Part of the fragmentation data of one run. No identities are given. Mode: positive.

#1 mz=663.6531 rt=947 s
strong (>30%): 607.3102 551.2698 552.2833
medium (5-30%): 608.3164 495.2273 496.2399 549.2946 336.1703 543.4263 661.5048
weak (<5%): 449.2654 497.2956 550.2798 609.2648 553.2966 481.2788 489.3747

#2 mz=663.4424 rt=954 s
strong (>30%): 607.2906 551.2675 608.3011 552.2412
medium (5-30%): 495.2783 496.2915 549.3103 336.1787 543.3258
weak (<5%): 489.3731 449.1252 661.5109 645.4210 481.2585 643.5172 550.2767 550.6132

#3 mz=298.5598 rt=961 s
strong (>30%): 269.0844 268.2696 280.9594 101.1411 254.1773 253.1780 280.2093 219.2094 211.2404
medium (5-30%): 215.0535 216.9590 252.1780 199.0529 279.0830 198.1155 161.0192 203.0829
weak (<5%): 251.0795

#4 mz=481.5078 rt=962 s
strong (>30%): 355.1823
medium (5-30%): 356.1781 325.1324
weak (<5%): 463.2575 465.4033 283.0682 435.2369 453.1723 357.2004 464.1823

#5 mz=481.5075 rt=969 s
strong (>30%): 355.1666
medium (5-30%): 465.2859 283.1320 356.1746 325.1927 435.0632 464.4109 463.3093
weak (<5%): 462.2978 375.3027 239.1165 436.2361 453.2337 357.1726 421.2346 289.2096 298.2094 167.9953

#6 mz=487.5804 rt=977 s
strong (>30%): 305.1225 471.2159 429.2952 441.2324 469.2642
medium (5-30%): 485.2546 287.1074 264.1063 306.1084 426.3654 431.3385 412.2669 404.2563 443.1511 359.1467 468.2168 315.0736 439.3851

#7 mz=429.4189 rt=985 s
strong (>30%): 311.2812
medium (5-30%): 309.2856 371.3028 427.3016 411.2510 310.3232 410.2915 383.1888 409.2445 372.2619 147.0944 245.1477 392.2814 189.0685 259.1431 342.1739 343.3302
weak (<5%): 301.0248

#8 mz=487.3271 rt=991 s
strong (>30%): 485.3076 441.2497 305.1288 443.3522 426.2842 468.2672 469.2536 471.3058 429.1524 430.1769
medium (5-30%): 467.3755 429.3837 249.1391 359.1114 204.1158 314.9178 264.0570 413.1153

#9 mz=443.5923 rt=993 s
strong (>30%): 385.2157 261.1324 407.2476 399.2025 425.2638 427.2563 271.1383 426.1858 275.0512
medium (5-30%): 397.2462 441.3292 217.0812 296.1772 424.3598 295.1683 300.3014 309.2200 371.0385

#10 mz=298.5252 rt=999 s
strong (>30%): 270.2679 263.2090
medium (5-30%): 131.0840 256.0823 278.9501 271.2704 110.9587 158.2069
weak (<5%): 256.2812

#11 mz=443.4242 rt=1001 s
strong (>30%): 261.0732 311.3705 425.2376 424.2592 385.1820 441.3846 427.3294 399.1636 397.3229 231.1540
medium (5-30%): 247.1173 308.7720 325.1123 323.1687 271.1094 426.1973 423.2351 400.3083

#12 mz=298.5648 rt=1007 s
strong (>30%): 270.2718 268.3032
medium (5-30%): 196.0532 123.0533

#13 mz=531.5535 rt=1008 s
strong (>30%): 349.1137 529.3047 485.2522 515.2556 487.2681 473.3510 512.3358 513.2314 514.2944
medium (5-30%): 273.0826 342.1834 511.3492 401.2588 296.3407 448.3654 451.2112 513.4490 455.2506

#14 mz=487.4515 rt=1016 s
strong (>30%): 485.3485 305.1370 429.2653 264.0892 471.2983 315.1513 470.1920 431.2596
medium (5-30%): 430.2696 467.4059 214.0037 441.1715 255.2095 303.1073 261.1144 468.4189 443.2606 229.0305

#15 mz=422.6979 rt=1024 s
strong (>30%): 336.2624 377.2473
medium (5-30%): 337.2438 321.1488 195.0553 322.2075 350.2511 378.2501 134.0886 148.1219 351.2226
weak (<5%): 239.1243 375.1036 146.8715 338.2660 364.2745 341.3380 405.3119

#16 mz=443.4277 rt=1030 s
strong (>30%): 261.1299 385.3486 426.3975 397.2051 398.2599
medium (5-30%): 398.9748 367.1539 329.1523 386.2178 425.2908 274.9849 403.2091 316.1671 215.1131 423.3565 424.4225 271.1171 325.2321

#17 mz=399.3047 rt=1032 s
strong (>30%): 299.1186 311.2966 198.9925 296.2810
medium (5-30%): 341.2746 342.2158 217.0396 380.2731 382.3539 331.1292 297.1968 225.0277 381.3373 271.0673 257.2126 351.0836 379.2039 157.0219

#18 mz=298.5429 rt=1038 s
strong (>30%): 279.2719 254.2408 270.1777 125.1153 168.1780 271.7095 282.3032 133.1780
medium (5-30%): 253.1129 184.1768
weak (<5%): 251.2307 252.1035

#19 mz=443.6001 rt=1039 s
strong (>30%): 261.0976 385.1893 386.2355 397.1759 399.1622 383.3350 425.2776 427.1812
medium (5-30%): 309.2976 161.1656 317.0430 428.3191 247.1362 323.1617 382.2321 424.3444 371.0177 399.3429

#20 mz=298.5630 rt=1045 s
strong (>30%): 100.0760 279.2405 255.1471 239.1154 219.2094 136.1154 158.0845 254.1453
medium (5-30%): 212.7711 281.0790 268.2045 198.0183

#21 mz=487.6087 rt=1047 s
strong (>30%): 429.2991 305.1104 264.1091 443.2091 485.3157 471.2665 469.3615 468.4022 441.0997
medium (5-30%): 315.2071 227.1523 470.1437 263.2200 472.3772 367.1359 437.4624 389.1653 427.3609

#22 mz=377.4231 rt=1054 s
strong (>30%): 293.1766 251.1356
medium (5-30%): 253.1396 297.1620 294.1734 307.1981 283.2073 197.1086 252.0809 227.1720 199.1443 213.1233 183.1113 335.2587 279.1671 309.2093 171.1253 237.1209

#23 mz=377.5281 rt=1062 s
strong (>30%): 293.1734 253.1315
medium (5-30%): 251.2176 307.1482 171.0695 195.1556 227.0838 223.1482 199.0805 294.2117 155.0316 197.1433 265.0862 283.2132 214.0844 297.2483 225.1349 279.0817

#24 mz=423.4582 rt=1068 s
strong (>30%): 377.2845 231.1806 217.2621 191.1550 285.1732 299.2562 245.1624 205.1167 203.1752 219.2048 353.2515 271.2213 407.2728
medium (5-30%): 121.1398 400.7345 311.3116 149.1244 335.1117

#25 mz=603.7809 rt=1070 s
strong (>30%): 323.1928 265.2305 585.1678 585.5015 587.5203
medium (5-30%): 581.9227 561.9094 543.2783 583.6443 602.0913 324.1360 375.2473 548.1525 441.2730 489.0749 599.2159 559.3484 597.9937

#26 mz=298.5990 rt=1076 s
strong (>30%): 280.0282 279.1373 269.1469 198.9754 263.9906 275.2719
medium (5-30%): 282.1465 275.8344 280.8646 270.8707 155.0213 139.0844 227.0851 255.2402 232.0533 189.0531

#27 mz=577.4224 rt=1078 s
strong (>30%): 575.3361
medium (5-30%): 558.4601 559.5861 559.2317 265.2358 533.2091 557.2847 352.1981 519.2279 226.8954 447.2879 560.3157 478.5531 557.5156 327.1096 568.1766 556.2230 531.2183

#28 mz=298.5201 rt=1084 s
strong (>30%): 280.1157 186.2404 279.0688 279.8557 258.0842 286.7408 209.1470 263.0530 140.9905 201.0446 195.0844
medium (5-30%): 261.0559 184.1156 180.0533 241.1470 171.2095 216.0842 198.9907

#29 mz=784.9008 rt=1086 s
strong (>30%): 613.3896 766.4628 765.6793 694.1616 737.2877 643.5722 425.2809 766.2433 392.1156 599.3876 736.2661 414.3288 724.5173 615.4906 765.0943 725.5225 721.3352 327.1459

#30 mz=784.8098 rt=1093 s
strong (>30%): 767.5507 704.2762 765.2576 774.7146 754.0898 764.4163 766.1848 683.3223 511.2094 765.8062 763.9910 436.2718 603.6819 713.7259 724.4814 599.5982 591.2408 742.3687

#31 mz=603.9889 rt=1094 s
strong (>30%): 523.2097 291.9910 586.4053 580.9611 580.4811 506.3612 584.1661 585.1726 583.8804 542.3683 585.5562 522.1864 561.8795 434.0568 518.4906 558.6176 601.5103 175.1780

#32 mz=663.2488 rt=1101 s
strong (>30%): 543.3096 551.2702 607.3192
medium (5-30%): 549.2219 544.3000 336.1695 552.2225 523.4504 495.2067 449.2099 618.0715 608.3312 499.3099 655.5835
weak (<5%): 641.2576 496.0750 544.5732 656.2004

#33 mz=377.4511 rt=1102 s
strong (>30%): 251.1340 293.1704 159.1171
medium (5-30%): 253.1923 335.1000 157.1210 171.1682 249.0890 195.0808 211.1350 321.2216 297.1550 252.1090 213.0307 332.8537 197.0831 355.7848 225.2246

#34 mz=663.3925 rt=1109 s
strong (>30%): 543.3435 607.3044
medium (5-30%): 551.2635 608.3363 544.3550 549.2276 336.1242 552.2825 550.3188 495.2292 449.2414 583.4121 496.3295 499.3434
weak (<5%): 647.2386 583.0289 640.8076 495.9917

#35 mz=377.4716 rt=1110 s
strong (>30%): 251.1406 159.1462 253.1457
medium (5-30%): 197.0617 293.1317 157.1273 307.2963 332.8277 154.9859 171.1411 250.0876 279.2062 357.9830 195.1619 294.2101 211.0923 312.7419 254.0949

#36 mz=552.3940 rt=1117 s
strong (>30%): 361.8337
medium (5-30%): 490.9850 491.6747 523.1658 359.8916 492.4891 496.4778 523.5397 492.8446 362.8457 523.8365 522.4004 534.3346 489.5568 500.2961 494.3002 494.6030 521.2199

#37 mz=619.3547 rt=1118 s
strong (>30%): 499.2944 500.3097
medium (5-30%): 521.5819 539.3007 600.2858 540.5150 511.2107 578.2850 595.7411 554.8932 519.5790 574.6066 598.7618 561.4977
weak (<5%): 559.8513 547.2111 589.6165 602.0837

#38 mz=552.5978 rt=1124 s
strong (>30%): 361.8435
medium (5-30%): 489.8517 492.7592 534.1741 491.8278 494.1354 493.3481 494.3686 492.1317 523.3546 490.7442 523.8372 491.4146 498.4867 455.2226 491.0292 510.1687 499.7968

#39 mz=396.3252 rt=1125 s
strong (>30%): 363.2266 253.1626 378.3030 377.2827 337.2149 364.3262 271.1133 269.1500 252.1773 311.1384 310.0940 268.1426 211.1083 254.1611
medium (5-30%): 335.1602 374.4555 376.3550 379.2632

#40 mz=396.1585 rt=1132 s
strong (>30%): 363.2469 377.2707 310.0894 253.1344 376.3593 271.1414 311.1955 378.2747 337.1924 269.1258 379.2398 270.2042 251.1799 254.1118 364.2986 336.1925 297.1250
medium (5-30%): 293.1195

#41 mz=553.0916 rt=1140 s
strong (>30%): 361.8403 492.9533
medium (5-30%): 523.3318 535.1307 493.3286 455.0927 493.7331 523.7767 495.1680 496.3818 523.5798 530.0432 482.0737 490.6566 489.6801 492.4666 535.7542 497.6085

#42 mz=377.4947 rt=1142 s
strong (>30%): 251.0978 171.0714 159.1491 252.1846
medium (5-30%): 362.2264 157.1068 293.1645 253.1256 355.1636 195.0210 361.1589 197.0866 337.1441 237.0683 332.2581 332.8193 363.1799 183.0788

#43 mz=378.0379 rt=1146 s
strong (>30%): 253.1325 159.0880 157.0676 171.1268 293.1747 197.1205 251.1437 295.1173 309.2011 185.0873
medium (5-30%): 213.0988 281.2038 252.1858 211.1111 269.1728 143.1061 199.1179 337.1782

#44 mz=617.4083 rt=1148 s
strong (>30%): 599.4376 600.4340 543.4764
medium (5-30%): 463.6786 283.2720 520.3346 601.5128 595.4298 499.2090 570.4905 599.7902 406.1160 516.3343 525.3784 519.4280 504.5227 523.4907 340.2717

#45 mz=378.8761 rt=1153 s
strong (>30%): 309.2325 159.1115 171.0704 253.1338 295.2290 255.1969
medium (5-30%): 251.0341 131.0150 254.1970 293.1212 213.1339 296.0883 267.1970 257.1082 145.0932 283.1190 338.3035 199.0391

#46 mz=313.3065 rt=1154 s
strong (>30%): 267.2195 253.0284 296.3533 167.2093 125.0089 219.1226 257.0875 239.2577
medium (5-30%): 221.9911 298.0219 185.1778 147.0843 254.1780 277.1779 121.0839 138.0219 229.0619 159.0219

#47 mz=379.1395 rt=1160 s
strong (>30%): 253.1327 159.1263 295.1566 334.0760 309.0890 145.0715 252.1605
medium (5-30%): 157.0461 125.0891 186.0386 364.3676 201.1801 211.1216 201.9906 170.9597 254.1571 187.0867 241.1562

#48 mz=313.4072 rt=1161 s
strong (>30%): 296.3216 271.0476 257.2167 161.9594 156.9907
medium (5-30%): 225.1466 267.9595 202.0558 224.2403 295.8896 228.2093 285.0543 285.7719 226.9702 294.9998 121.9282 119.1470 130.9588

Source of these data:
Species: Fungi
Mass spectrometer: amaZon X
Preparation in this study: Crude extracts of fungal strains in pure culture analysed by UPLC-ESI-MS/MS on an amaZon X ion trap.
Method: UPLC-ESI-MS/MS, amaZon X
Material: crude extract of pure fungal culture
Setting: root endosphere isolate
Project: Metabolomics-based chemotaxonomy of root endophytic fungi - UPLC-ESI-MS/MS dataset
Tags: Endophytes, Fungi
MassIVE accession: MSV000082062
